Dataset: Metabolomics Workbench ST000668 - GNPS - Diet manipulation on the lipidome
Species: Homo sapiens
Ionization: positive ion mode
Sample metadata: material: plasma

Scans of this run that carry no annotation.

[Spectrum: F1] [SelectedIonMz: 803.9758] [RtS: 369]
idx;Product m/z;rel_int
1;146.981;2
2;184.072;15
3;599.496;3
4;621.480;17
5;728.512;3
6;745.473;18
7;745.553;6
8;776.572;6
9;783.568;2
10;790.538;7
11;794.564;100
//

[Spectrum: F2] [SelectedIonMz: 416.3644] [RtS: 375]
idx;Product m/z;rel_int
1;133.101;5
2;135.118;6
3;147.116;12
4;151.073;22
5;152.080;4
6;161.131;10
7;175.146;5
8;191.108;4
9;203.176;4
10;215.180;4
11;243.208;4
12;287.271;4
13;369.350;100
14;416.361;45
//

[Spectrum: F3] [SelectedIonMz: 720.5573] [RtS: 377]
idx;Product m/z;rel_int
1;184.072;71
2;185.075;5
3;186.076;3
4;579.529;25
5;705.585;100
6;720.563;81
//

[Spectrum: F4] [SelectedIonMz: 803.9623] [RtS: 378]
idx;Product m/z;rel_int
1;184.072;43
2;185.075;6
3;186.076;4
4;621.480;12
5;732.546;59
6;734.554;3
7;735.558;100
8;745.474;10
9;782.561;31
10;783.565;31
11;784.570;9
//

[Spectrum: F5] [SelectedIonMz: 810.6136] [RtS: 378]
idx;Product m/z;rel_int
1;184.072;91
2;185.075;21
3;621.482;18
4;732.549;24
5;735.556;40
6;745.474;16
7;782.561;33
8;783.566;31
9;784.568;10
10;803.595;15
11;804.545;100
12;806.563;23
13;807.566;32
14;808.573;17
//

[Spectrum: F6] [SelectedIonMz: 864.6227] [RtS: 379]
idx;Product m/z;rel_int
1;184.072;8
2;645.482;13
3;735.556;3
4;769.471;15
5;770.556;3
6;782.558;3
7;783.575;3
8;804.543;8
9;806.563;30
10;807.567;3
11;810.586;100
12;828.545;85
13;864.620;8
//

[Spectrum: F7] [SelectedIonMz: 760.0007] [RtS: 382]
idx;Product m/z;rel_int
1;86.097;3
2;125.000;7
3;184.072;100
4;184.960;3
5;185.075;29
6;186.077;4
7;757.140;5
//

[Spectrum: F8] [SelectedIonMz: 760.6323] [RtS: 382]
idx;Product m/z;rel_int
1;125.000;4
2;184.072;100
3;185.075;39
4;186.077;17
5;758.136;8
//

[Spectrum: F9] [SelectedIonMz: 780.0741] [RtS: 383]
idx;Product m/z;rel_int
1;184.072;59
2;185.075;4
3;597.482;5
4;721.470;6
5;758.563;100
6;759.568;100
7;760.569;33
8;766.568;15
9;767.567;18
//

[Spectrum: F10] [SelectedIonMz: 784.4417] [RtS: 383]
idx;Product m/z;rel_int
1;124.999;2
2;184.072;100
3;185.075;29
4;186.077;10
5;597.483;2
6;721.470;3
7;758.565;15
8;759.567;15
9;760.571;5
10;766.563;3
11;767.571;3
12;780.546;19
13;782.056;6
14;782.561;3
//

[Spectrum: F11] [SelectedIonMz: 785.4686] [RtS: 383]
idx;Product m/z;rel_int
1;184.073;100
2;185.075;25
3;186.077;13
4;783.065;2
5;783.566;4
//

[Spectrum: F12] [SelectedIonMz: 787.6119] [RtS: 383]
idx;Product m/z;rel_int
1;184.072;19
2;185.075;6
3;186.077;4
4;784.569;27
5;785.575;100
//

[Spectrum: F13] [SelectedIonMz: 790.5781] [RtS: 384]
idx;Product m/z;rel_int
1;184.072;24
2;185.076;3
3;605.544;4
4;649.514;12
5;758.565;8
6;782.565;19
7;784.571;22
8;785.574;100
9;787.586;33
10;790.567;41
//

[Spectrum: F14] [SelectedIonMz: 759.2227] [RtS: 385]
idx;Product m/z;rel_int
1;86.097;4
2;125.000;10
3;184.073;100
4;184.850;3
5;184.863;4
6;184.959;7
7;185.075;25
8;496.337;3
9;497.341;2
10;756.135;4
11;757.138;13
//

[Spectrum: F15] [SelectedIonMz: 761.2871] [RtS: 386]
idx;Product m/z;rel_int
1;124.999;3
2;184.073;100
3;185.076;31
4;186.077;18
5;759.135;3
6;759.569;8
//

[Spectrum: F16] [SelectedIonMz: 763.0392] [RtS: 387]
idx;Product m/z;rel_int
1;124.999;3
2;184.072;100
3;185.075;41
4;186.076;34
5;187.079;7
6;760.570;52
//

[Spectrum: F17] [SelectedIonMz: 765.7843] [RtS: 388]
idx;Product m/z;rel_int
1;184.072;9
2;313.273;8
3;579.532;4
4;580.535;38
5;599.501;100
6;624.502;21
7;625.515;23
8;720.550;14
9;740.520;84
//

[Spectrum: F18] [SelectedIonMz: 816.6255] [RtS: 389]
idx;Product m/z;rel_int
1;184.072;21
2;502.325;2
3;580.535;5
4;599.501;4
5;624.501;3
6;625.514;3
7;740.518;5
8;758.566;100
9;765.539;7
10;766.551;7
11;808.578;3
//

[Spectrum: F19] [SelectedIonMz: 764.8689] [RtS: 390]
idx;Product m/z;rel_int
1;184.072;5
2;575.500;100
3;579.531;71
4;580.534;8
5;623.499;17
6;624.503;3
7;716.517;63
//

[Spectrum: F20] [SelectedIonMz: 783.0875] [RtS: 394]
idx;Product m/z;rel_int
1;124.999;2
2;184.073;100
3;185.075;9
4;625.516;3
5;758.565;4
6;766.554;6
7;781.056;3
//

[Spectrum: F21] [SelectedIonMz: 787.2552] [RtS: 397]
idx;Product m/z;rel_int
1;184.073;100
2;185.076;31
3;186.077;18
4;772.578;3
5;784.579;3
6;785.071;4
//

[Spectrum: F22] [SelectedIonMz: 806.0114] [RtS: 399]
idx;Product m/z;rel_int
1;184.073;33
2;623.496;12
3;747.488;12
4;784.581;7
5;785.584;8
6;786.587;4
7;796.582;100
//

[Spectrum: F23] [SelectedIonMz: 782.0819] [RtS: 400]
idx;Product m/z;rel_int
1;184.073;100
2;772.582;57
3;780.061;3
//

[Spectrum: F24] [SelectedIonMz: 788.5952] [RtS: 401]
idx;Product m/z;rel_int
1;184.073;25
2;185.076;5
3;186.077;4
4;729.479;4
5;782.567;90
6;788.594;100
//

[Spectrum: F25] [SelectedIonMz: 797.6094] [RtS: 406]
idx;Product m/z;rel_int
1;184.073;98
2;185.075;10
3;608.565;3
4;792.587;100
5;795.032;3
//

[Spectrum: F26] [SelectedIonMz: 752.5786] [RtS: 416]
idx;Product m/z;rel_int
1;184.072;13
2;362.276;3
3;577.513;3
4;611.536;86
5;718.549;5
6;746.581;100
//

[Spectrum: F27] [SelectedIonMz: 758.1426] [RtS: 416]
idx;Product m/z;rel_int
1;184.073;100
2;185.075;2
3;611.536;24
4;746.575;11
5;752.553;29
6;756.143;2
//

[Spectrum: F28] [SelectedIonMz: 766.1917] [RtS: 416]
idx;Product m/z;rel_int
1;184.072;46
2;757.615;6
3;758.565;100
//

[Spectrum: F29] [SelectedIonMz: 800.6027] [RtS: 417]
idx;Product m/z;rel_int
1;184.072;28
2;185.075;4
3;186.077;2
4;758.565;6
5;760.579;2
6;766.570;14
7;780.584;77
8;784.579;2
9;800.602;100
//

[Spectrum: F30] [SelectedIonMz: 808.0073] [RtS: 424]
idx;Product m/z;rel_int
1;125.000;3
2;184.073;99
3;185.076;2
4;524.368;3
5;603.531;6
6;625.513;15
7;749.505;20
8;786.597;100
9;787.599;35
10;788.604;12
//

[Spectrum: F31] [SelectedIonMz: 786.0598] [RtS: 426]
idx;Product m/z;rel_int
1;86.097;2
2;125.000;5
3;184.073;100
4;184.849;3
5;184.864;3
6;184.960;6
7;185.065;5
8;185.166;3
9;502.327;2
10;524.369;6
11;603.532;2
12;774.594;7
13;784.081;22
//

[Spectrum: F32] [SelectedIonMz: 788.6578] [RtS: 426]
idx;Product m/z;rel_int
1;125.000;2
2;184.073;100
3;185.075;32
4;186.077;14
5;786.078;8
6;786.596;10
//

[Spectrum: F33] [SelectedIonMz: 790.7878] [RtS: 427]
idx;Product m/z;rel_int
1;184.073;53
2;185.076;18
3;186.077;10
4;788.602;100
//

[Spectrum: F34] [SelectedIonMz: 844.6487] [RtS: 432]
idx;Product m/z;rel_int
1;184.073;15
2;718.573;25
3;786.599;100
4;844.648;22
//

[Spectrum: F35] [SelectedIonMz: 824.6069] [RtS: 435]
idx;Product m/z;rel_int
1;184.073;25
2;765.477;3
3;796.617;71
4;824.613;100
//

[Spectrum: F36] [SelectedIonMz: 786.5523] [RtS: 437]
idx;Product m/z;rel_int
1;86.097;2
2;125.000;6
3;184.072;100
4;184.849;3
5;184.863;3
6;184.959;6
7;185.067;6
8;185.167;4
9;502.325;2
10;524.368;5
11;603.531;2
12;776.574;2
13;784.080;19
//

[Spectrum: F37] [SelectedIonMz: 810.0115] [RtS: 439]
idx;Product m/z;rel_int
1;184.073;100
2;626.516;2
3;748.600;58
4;750.506;3
5;807.999;3
//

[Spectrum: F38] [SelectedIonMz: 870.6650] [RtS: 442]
idx;Product m/z;rel_int
1;184.072;31
2;812.612;96
3;836.611;100
4;862.627;88
5;870.659;29
//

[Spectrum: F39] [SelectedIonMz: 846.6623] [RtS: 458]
idx;Product m/z;rel_int
1;184.073;24
2;788.613;39
3;796.615;3
4;799.660;9
5;800.611;4
6;800.666;15
7;838.629;100
//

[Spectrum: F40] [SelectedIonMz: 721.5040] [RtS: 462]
idx;Product m/z;rel_int
1;59.062;5
2;184.072;2
3;383.137;1
4;439.201;2
5;495.263;10
6;551.324;8
7;579.530;1
8;580.533;10
9;607.387;10
10;663.449;28
11;721.503;100
//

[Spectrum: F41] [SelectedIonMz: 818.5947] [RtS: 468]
idx;Product m/z;rel_int
1;184.072;18
2;185.075;2
3;759.522;3
4;760.581;5
5;788.612;6
6;814.629;44
7;815.632;100
//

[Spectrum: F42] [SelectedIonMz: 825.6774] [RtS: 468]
idx;Product m/z;rel_int
1;184.073;31
2;185.076;1
3;759.523;4
4;760.581;5
5;788.616;2
6;814.627;17
7;815.632;39
8;818.611;28
9;825.676;100
//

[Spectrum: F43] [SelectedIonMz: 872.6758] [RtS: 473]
idx;Product m/z;rel_int
1;184.072;12
2;638.582;13
3;762.571;26
4;763.600;4
5;814.631;23
6;814.680;25
7;816.637;3
8;821.646;100
//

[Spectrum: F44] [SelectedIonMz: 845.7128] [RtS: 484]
idx;Product m/z;rel_int
1;184.073;28
2;185.076;4
3;787.600;6
4;787.665;54
5;789.670;100
6;845.713;12
//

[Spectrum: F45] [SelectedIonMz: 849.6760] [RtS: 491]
idx;Product m/z;rel_int
1;184.073;3
2;652.595;17
3;776.589;29
4;790.601;3
5;835.662;100
6;849.667;32
//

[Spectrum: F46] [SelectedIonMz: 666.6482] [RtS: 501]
idx;Product m/z;rel_int
1;250.251;9
2;262.251;40
3;280.262;7
4;419.350;11
5;475.411;19
6;548.503;12
7;590.582;21
8;598.583;6
9;608.593;6
10;616.597;100
11;631.560;9
12;634.511;9
13;634.608;22
14;648.619;9
//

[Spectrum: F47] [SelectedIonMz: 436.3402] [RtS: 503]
idx;Product m/z;rel_int
1;57.075;8
2;71.083;6
3;149.021;100
4;167.035;9
5;167.041;4
6;391.283;46
//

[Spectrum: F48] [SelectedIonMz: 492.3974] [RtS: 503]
idx;Product m/z;rel_int
1;60.081;4
2;102.127;57
3;149.022;58
4;167.030;19
5;191.069;7
6;209.080;10
7;279.159;6
8;355.093;3
9;363.171;10
10;391.281;47
11;436.339;38
12;475.297;17
13;478.328;7
14;478.390;100
//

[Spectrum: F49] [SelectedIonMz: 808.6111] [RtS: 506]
idx;Product m/z;rel_int
1;184.072;17
2;264.267;44
3;313.273;18
4;339.288;14
5;341.304;30
6;579.531;94
7;605.550;25
8;607.384;16
9;612.604;21
10;630.616;100
11;648.628;30
12;663.450;31
13;680.662;66
14;749.509;13
//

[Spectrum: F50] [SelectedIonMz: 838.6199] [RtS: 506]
idx;Product m/z;rel_int
1;184.072;14
2;264.267;8
3;579.530;21
4;605.551;7
5;625.516;7
6;630.614;28
7;648.625;9
8;655.614;15
9;663.447;6
10;680.663;18
11;749.501;7
12;779.608;35
13;808.581;100
14;808.700;6
//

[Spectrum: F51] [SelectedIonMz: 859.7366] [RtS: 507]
idx;Product m/z;rel_int
1;184.072;11
2;667.612;3
3;790.603;4
4;791.611;5
5;801.680;8
6;838.678;8
7;849.675;17
8;850.668;100
//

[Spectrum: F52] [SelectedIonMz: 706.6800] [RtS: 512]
idx;Product m/z;rel_int
1;59.063;33
2;264.268;7
3;586.588;4
4;604.600;54
5;619.563;5
6;622.610;13
7;630.607;4
8;636.621;13
9;644.589;66
10;645.540;48
11;645.597;100
12;654.570;9
13;654.632;36
14;706.677;92
//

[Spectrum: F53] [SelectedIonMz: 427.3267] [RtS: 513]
idx;Product m/z;rel_int
1;149.023;100
2;167.034;12
3;191.068;3
4;209.080;3
5;279.158;5
6;391.282;12
//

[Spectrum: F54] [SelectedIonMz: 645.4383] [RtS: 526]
idx;Product m/z;rel_int
1;149.022;25
2;167.034;7
3;191.073;3
4;209.081;4
5;250.251;14
6;252.269;4
7;264.268;31
8;282.277;8
9;391.282;17
10;391.305;4
11;436.338;21
12;600.601;11
13;618.617;71
14;645.440;100
//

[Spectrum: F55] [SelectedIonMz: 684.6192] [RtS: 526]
idx;Product m/z;rel_int
1;250.254;5
2;264.267;16
3;369.346;4
4;383.315;11
5;391.282;8
6;411.349;8
7;436.341;10
8;439.376;18
9;467.405;7
10;495.441;8
11;618.615;37
12;645.440;100
13;656.577;31
14;684.617;30
//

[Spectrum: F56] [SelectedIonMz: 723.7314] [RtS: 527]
idx;Product m/z;rel_int
1;88.114;6
2;333.205;16
3;367.329;4
4;369.350;90
5;370.353;14
6;618.612;14
7;645.438;28
8;645.550;4
9;656.579;12
10;663.566;8
11;684.615;18
12;698.605;27
13;701.543;100
14;723.737;8
//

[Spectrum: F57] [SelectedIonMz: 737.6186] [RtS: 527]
idx;Product m/z;rel_int
1;59.062;32
2;333.201;5
3;369.350;35
4;370.351;9
5;618.612;7
6;645.442;14
7;663.565;6
8;684.616;5
9;698.603;12
10;701.541;45
11;723.518;4
12;723.723;4
13;724.618;42
14;737.616;100
//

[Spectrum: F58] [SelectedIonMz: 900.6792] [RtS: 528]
idx;Product m/z;rel_int
1;184.073;11
2;829.711;11
3;841.602;6
4;852.682;23
5;878.695;100
6;900.679;45
//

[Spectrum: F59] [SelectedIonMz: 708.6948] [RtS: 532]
idx;Product m/z;rel_int
1;59.062;23
2;293.211;5
3;311.220;5
4;369.350;47
5;581.540;4
6;632.630;22
7;633.634;8
8;650.637;6
9;679.562;5
10;682.596;12
11;682.663;4
12;696.588;9
13;696.693;12
14;708.694;100
//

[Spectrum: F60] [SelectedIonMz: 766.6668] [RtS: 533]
idx;Product m/z;rel_int
1;88.113;3
2;369.351;17
3;411.343;4
4;491.408;5
5;519.441;4
6;632.630;12
7;633.632;4
8;650.638;4
9;651.644;3
10;682.590;7
11;696.693;6
12;708.615;16
13;708.693;100
14;766.666;14
//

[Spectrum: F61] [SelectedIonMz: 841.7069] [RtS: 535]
idx;Product m/z;rel_int
1;184.072;26
2;579.532;13
3;599.493;2
4;607.557;2
5;647.554;2
6;672.624;86
7;694.685;3
8;723.491;4
9;782.563;100
10;782.694;3
11;841.708;50
//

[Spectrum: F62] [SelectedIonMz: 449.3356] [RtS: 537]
idx;Product m/z;rel_int
1;59.062;19
2;149.022;100
3;167.033;11
4;191.069;4
5;209.080;4
6;279.159;6
7;391.282;22
8;449.337;3
//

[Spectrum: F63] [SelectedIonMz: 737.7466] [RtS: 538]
idx;Product m/z;rel_int
1;59.062;2
2;88.113;36
3;264.268;15
4;282.278;3
5;602.616;1
6;614.621;6
7;632.632;73
8;640.638;2
9;650.643;6
10;658.647;9
11;676.591;6
12;676.642;6
13;737.748;100
//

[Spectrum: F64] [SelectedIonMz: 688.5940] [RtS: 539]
idx;Product m/z;rel_int
1;135.115;5
2;147.114;5
3;161.132;8
4;175.145;5
5;189.163;4
6;257.227;5
7;301.215;8
8;367.333;4
9;369.350;100
10;529.461;32
11;634.578;5
12;669.557;78
13;670.655;7
14;688.597;72
//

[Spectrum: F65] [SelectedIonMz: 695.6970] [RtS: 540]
idx;Product m/z;rel_int
1;252.267;4
2;264.268;37
3;282.278;4
4;301.215;4
5;369.350;37
6;529.460;12
7;580.535;44
8;614.617;7
9;632.630;100
10;650.640;41
11;669.558;29
12;669.659;5
13;688.598;83
14;695.698;8
//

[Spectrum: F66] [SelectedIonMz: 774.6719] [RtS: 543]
idx;Product m/z;rel_int
1;88.112;4
2;184.073;16
3;341.208;4
4;369.349;11
5;632.629;2
6;646.646;13
7;650.644;2
8;664.651;5
9;669.554;4
10;704.579;9
11;709.547;100
12;709.696;30
13;745.557;5
14;745.618;52
//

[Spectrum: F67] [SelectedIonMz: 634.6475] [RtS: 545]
idx;Product m/z;rel_int
1;143.016;16
2;266.283;13
3;301.138;8
4;329.219;11
5;347.222;11
6;383.330;27
7;413.265;100
8;478.390;73
9;515.377;5
10;515.412;23
11;532.427;8
12;532.454;4
13;616.633;17
14;634.642;70
//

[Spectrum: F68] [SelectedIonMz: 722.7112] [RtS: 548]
idx;Product m/z;rel_int
1;59.063;25
2;369.351;26
3;439.376;7
4;467.410;7
5;468.412;8
6;495.436;6
7;581.542;8
8;684.611;13
9;685.550;70
10;685.609;19
11;696.599;22
12;696.648;9
13;696.684;6
14;722.710;100
//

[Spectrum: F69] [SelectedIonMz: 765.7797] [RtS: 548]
idx;Product m/z;rel_int
1;102.128;8
2;369.351;11
3;580.540;4
4;581.538;4
5;646.646;6
6;684.608;5
7;685.549;36
8;685.611;11
9;696.600;10
10;696.676;4
11;722.497;7
12;722.624;34
13;722.710;100
14;765.778;18
//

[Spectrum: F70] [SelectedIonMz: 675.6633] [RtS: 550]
idx;Product m/z;rel_int
1;360.352;24
2;369.351;5
3;640.627;100
4;645.559;3
5;675.657;18
//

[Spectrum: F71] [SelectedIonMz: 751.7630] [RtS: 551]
idx;Product m/z;rel_int
1;59.063;7
2;88.113;11
3;369.349;2
4;640.626;19
5;646.648;4
6;675.669;2
7;689.569;17
8;712.569;100
9;712.639;15
10;721.479;9
11;721.615;21
12;751.760;29
//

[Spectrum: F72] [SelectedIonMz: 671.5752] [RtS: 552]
idx;Product m/z;rel_int
1;135.115;4
2;147.116;4
3;149.023;100
4;161.132;5
5;167.033;12
6;191.070;3
7;209.080;3
8;243.210;3
9;279.159;6
10;303.230;11
11;367.334;5
12;369.351;96
13;391.283;19
14;671.573;50
//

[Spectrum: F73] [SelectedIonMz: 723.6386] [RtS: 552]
idx;Product m/z;rel_int
1;59.062;7
2;343.223;6
3;369.351;5
4;370.352;2
5;411.347;3
6;437.361;2
7;465.393;2
8;521.452;3
9;522.454;2
10;549.483;2
11;671.570;3
12;710.624;13
13;711.564;100
14;723.633;24
//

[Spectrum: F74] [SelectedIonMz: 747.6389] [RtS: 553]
idx;Product m/z;rel_int
1;59.063;32
2;367.224;3
3;369.350;35
4;370.354;10
5;671.575;4
6;672.576;3
7;711.564;31
8;711.628;5
9;716.626;3
10;723.635;11
11;734.639;48
12;735.563;29
13;735.642;38
14;747.635;100
//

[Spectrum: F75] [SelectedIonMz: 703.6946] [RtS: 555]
idx;Product m/z;rel_int
1;680.620;100
2;687.566;32
3;703.695;87
//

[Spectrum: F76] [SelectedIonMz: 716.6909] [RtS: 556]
idx;Product m/z;rel_int
1;59.063;33
2;184.073;2
3;640.622;2
4;680.618;80
5;687.566;28
6;703.572;7
7;703.694;100
8;716.690;41
//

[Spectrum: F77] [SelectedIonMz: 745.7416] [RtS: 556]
idx;Product m/z;rel_int
1;88.113;20
2;437.362;12
3;439.375;39
4;463.374;9
5;465.391;9
6;491.409;24
7;519.439;12
8;547.469;26
9;680.619;29
10;687.566;12
11;703.694;41
12;716.690;26
13;736.642;100
14;745.740;12
//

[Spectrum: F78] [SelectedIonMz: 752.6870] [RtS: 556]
idx;Product m/z;rel_int
1;88.113;10
2;437.357;8
3;439.375;30
4;491.406;24
5;519.439;13
6;547.469;22
7;680.617;34
8;687.563;14
9;703.690;43
10;716.694;24
11;736.642;100
12;745.583;9
13;745.738;23
14;752.684;15
//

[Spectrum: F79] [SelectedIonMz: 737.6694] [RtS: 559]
idx;Product m/z;rel_int
1;367.334;12
2;369.350;100
3;437.360;10
4;438.364;15
5;439.375;17
6;440.379;24
7;463.375;9
8;464.379;15
9;492.408;14
10;548.471;13
11;576.501;16
12;671.572;27
13;696.591;14
14;706.609;15
//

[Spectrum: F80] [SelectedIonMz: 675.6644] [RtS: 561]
idx;Product m/z;rel_int
1;360.351;52
2;638.577;3
3;640.624;100
4;641.910;3
5;642.278;7
6;658.637;5
7;675.662;20
//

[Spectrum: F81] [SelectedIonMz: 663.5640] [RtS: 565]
idx;Product m/z;rel_int
1;277.215;3
2;279.230;2
3;295.226;6
4;367.335;5
5;369.351;36
6;640.626;100
7;647.457;2
8;647.573;18
9;663.566;8
//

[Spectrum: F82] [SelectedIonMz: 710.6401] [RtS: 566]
idx;Product m/z;rel_int
1;319.224;7
2;369.350;15
3;640.625;4
4;680.617;96
5;687.566;100
6;710.637;18
//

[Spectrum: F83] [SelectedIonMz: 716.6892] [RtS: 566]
idx;Product m/z;rel_int
1;59.062;7
2;319.223;4
3;369.350;20
4;370.360;2
5;640.628;2
6;680.616;89
7;687.565;100
8;710.546;5
9;710.637;23
10;716.686;6
//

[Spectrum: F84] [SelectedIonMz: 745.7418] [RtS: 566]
idx;Product m/z;rel_int
1;59.063;4
2;88.113;6
3;319.222;6
4;369.350;20
5;640.635;4
6;680.617;99
7;687.563;100
8;710.552;9
9;710.643;23
10;716.430;3
11;716.591;5
12;716.689;13
13;716.719;3
14;745.741;4
//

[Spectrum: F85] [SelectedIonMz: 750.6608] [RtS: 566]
idx;Product m/z;rel_int
1;88.113;18
2;319.224;2
3;369.348;6
4;451.377;2
5;453.391;5
6;491.406;4
7;561.488;3
8;680.619;45
9;687.566;49
10;710.564;2
11;710.638;12
12;716.689;7
13;745.622;16
14;750.668;100
//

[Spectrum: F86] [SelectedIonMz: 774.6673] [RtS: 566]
idx;Product m/z;rel_int
1;184.073;6
2;369.350;4
3;453.392;8
4;477.390;4
5;491.407;6
6;561.484;4
7;680.617;32
8;687.565;33
9;710.635;11
10;716.688;5
11;745.616;10
12;750.556;10
13;750.667;100
14;774.666;39
//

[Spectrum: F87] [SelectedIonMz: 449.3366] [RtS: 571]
idx;Product m/z;rel_int
1;59.062;73
2;102.132;2
3;149.023;96
4;167.034;17
5;189.017;2
6;191.070;9
7;209.081;17
8;279.160;14
9;301.143;5
10;391.281;49
11;411.940;2
12;413.263;100
13;436.341;22
14;449.333;3
//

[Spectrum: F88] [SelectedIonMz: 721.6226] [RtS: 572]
idx;Product m/z;rel_int
1;59.062;9
2;391.283;2
3;411.343;4
4;413.263;5
5;439.374;37
6;467.405;24
7;478.385;7
8;495.436;12
9;523.470;20
10;551.500;10
11;712.641;71
12;717.594;100
13;717.706;2
14;721.616;44
//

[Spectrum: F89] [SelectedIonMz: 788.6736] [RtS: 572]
idx;Product m/z;rel_int
1;184.073;33
2;439.378;7
3;467.407;15
4;491.406;4
5;493.423;4
6;495.438;4
7;523.472;3
8;599.499;3
9;712.641;17
10;717.594;23
11;721.620;15
12;758.566;90
13;771.647;4
14;788.670;100
//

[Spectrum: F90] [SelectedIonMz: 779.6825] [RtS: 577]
idx;Product m/z;rel_int
1;59.063;3
2;575.499;6
3;744.617;3
4;758.734;6
5;760.577;9
6;762.593;7
7;769.629;100
8;776.670;13
9;776.739;4
//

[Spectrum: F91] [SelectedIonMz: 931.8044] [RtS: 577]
idx;Product m/z;rel_int
1;543.438;6
2;551.498;9
3;565.479;8
4;577.512;7
5;591.495;14
6;769.626;21
7;786.603;43
8;808.583;21
9;808.645;7
10;808.732;6
11;845.659;98
12;855.704;27
13;864.696;100
14;931.802;41
//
